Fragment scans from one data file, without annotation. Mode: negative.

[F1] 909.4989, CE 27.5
1. 213.1495		1000
2. 397.1341		514
3. 279.2339		459
4. 909.4980		373
5. 415.1462		142
6. 611.2865		142
7. 100.0393		97
8. 195.1376		92
9. 280.2355		90
10. 571.1331		79
11. 71.0126		78
12. 124.1011		78
13. 810.2535		75
14. 101.0235		74
15. 113.0232		69
16. 123.8509		63
17. 204.8684		63

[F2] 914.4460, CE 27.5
1. 914.4453		1000
2. 128.0343		894
3. 102.0549		520
4. 146.0449		266
5. 785.4023		256
6. 312.1928		200
7. 209.1292		165
8. 227.1400		113
9. 84.0442		101
10. 155.0817		99
11. 289.1346		84
12. 172.1084		82
13. 127.0501		81
14. 113.0709		69
15. 171.1492		67
16. 226.1547		56
17. 268.2024		56
18. 181.1335		55

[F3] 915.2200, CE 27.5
1. 163.0392		1000
2. 119.0492		731
3. 111.0077		377
4. 205.0347		280
5. 169.0133		212
6. 143.0341		116
7. 173.0083		89
8. 72.9918		51
9. 154.9978		49
10. 97.0283		40
11. 73.0281		37
12. 164.0425		37
13. 187.0240		21
14. 120.0523		19
15. 65.0019		18
16. 351.0722		17
17. 67.0176		16
18. 85.0283		14

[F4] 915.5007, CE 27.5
1. 481.2573		1000
2. 245.0430		535
3. 152.9949		490
4. 78.9578		306
5. 253.2172		242
6. 171.0056		117
7. 482.2603		107
8. 96.9685		33
9. 433.2370		27
10. 227.0320		26
11. 246.0466		14
12. 254.2212		14

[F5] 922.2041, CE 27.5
1. 78.9578		1000
2. 134.0461		571
3. 922.2031		516
4. 284.0325		320
5. 255.0293		168
6. 285.0403		135
7. 328.0460		101
8. 614.0942		68
9. 227.0344		62
10. 479.0346		40
11. 107.0354		29
12. 151.0027		28
13. 256.0342		25
14. 419.0119		25
15. 107.0125		23
16. 192.9892		23
17. 136.1266		22
18. 878.0587		20

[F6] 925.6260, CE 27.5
1. 213.1491		1000
2. 409.2959		623
3. 195.1383		242
4. 183.1384		168
5. 410.2997		56
6. 214.1524		45
7. 279.2343		23

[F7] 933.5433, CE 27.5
1. 213.1491		1000
2. 279.2331		495
3. 397.1349		375
4. 183.1384		146
5. 71.0126		139
6. 195.1384		119
7. 415.1454		107
8. 101.0232		93
9. 89.0232		89
10. 113.0235		75
11. 214.1522		55
12. 379.1245		51
13. 280.2368		50
14. 125.0237		41
15. 398.1373		38
16. 235.0814		37
17. 85.0284		33
18. 677.3750		33

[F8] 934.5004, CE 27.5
1. 213.1488		1000
2. 214.1526		615
3. 277.2173		365
4. 278.2209		260
5. 397.1339		245
6. 399.1404		222
7. 215.1550		220
8. 195.1374		176
9. 183.1384		167
10. 398.1367		156
11. 279.2240		143
12. 101.0229		135
13. 89.0228		130
14. 113.0227		121
15. 190.0125		119
16. 360.7760		109
17. 597.9089		107
18. 412.3212		103

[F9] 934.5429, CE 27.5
1. 481.2573		1000
2. 245.0429		564
3. 152.9950		343
4. 253.2170		283
5. 78.9577		251
6. 482.2611		92
7. 171.0057		76
8. 227.0322		26
9. 254.2205		26
10. 246.0450		15
11. 175.0237		14
12. 277.2169		13
13. 386.2803		12
14. 416.2787		11
15. 486.8594		11
16. 147.0446		10
17. 181.0528		10
18. 714.1878		10

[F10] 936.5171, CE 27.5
1. 214.1525		1000
2. 397.1316		940
3. 399.1405		891
4. 213.1474		766
5. 216.0034		766
6. 338.8914		750
7. 319.1819		728
8. 380.9777		723
9. 154.0015		712
10. 298.0423		674

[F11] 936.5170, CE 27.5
1. 213.1490		1000
2. 214.1513		723
3. 743.1290		565
4. 280.2366		553
5. 280.8888		449
6. 507.0562		449
7. 132.0714		444
8. 488.4907		429
9. 168.1085		421
10. 170.9773		392

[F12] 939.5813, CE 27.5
1. 279.2328		1000
2. 447.2515		456
3. 280.2360		77
4. 78.9578		60
5. 110.9842		45
6. 448.2559		40
7. 167.0101		34
8. 185.0206		34
9. 116.9270		13

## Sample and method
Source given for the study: Polygonatum cyrtonema
Acquired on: Q Exactive
Project: Reference metabolome of Polygonatum cyrtonema, several tissues, redundant spectra removed
